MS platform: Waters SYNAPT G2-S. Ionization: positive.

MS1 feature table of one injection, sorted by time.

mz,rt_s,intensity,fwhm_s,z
154.989,333,2.9e2,23,-
219.924,333,1.8e2,36,-
172.977,337,1.4e3,118,-
755.610,337,9.2e2,33,2
140.991,337,5.1e2,21,-
288.864,337,3.7e2,28,-
172.862,337,2.6e2,84,-
112.967,342,5.8e2,36,-
297.166,345,6.4e2,28,-
143.981,345,6.0e2,28,-
267.132,345,4.5e2,16,-
115.978,345,2.3e2,109,-
197.916,349,1.1e3,33,-
329.189,349,9.8e2,20,-
755.866,349,9.0e2,32,-
140.994,349,6.5e2,28,-
220.114,349,3.9e2,43,-
282.222,349,3.0e2,28,-
246.861,349,2.5e2,28,-
215.124,353,8.8e2,32,-
103.956,353,7.1e2,141,-
113.940,353,4.3e2,97,-
743.400,357,1.8e3,33,-
239.088,357,6.7e2,50,-
414.270,357,4.9e2,20,-
219.931,357,4.4e2,28,-
177.127,357,3.9e2,33,-
166.090,362,1.3e3,37,-
143.959,362,5.7e2,53,-
210.115,370,1.8e3,29,-
714.865,370,1.2e3,41,-
243.151,374,1.8e3,42,-
814.392,377,1.6e3,30,-
567.293,377,1.5e3,24,-
144.077,382,1.3e3,49,-
762.500,386,1.4e3,73,-
185.114,386,1.1e3,70,-
703.568,395,7.4e2,30,-
183.117,400,1.2e3,17,-
528.297,403,1.0e3,30,-
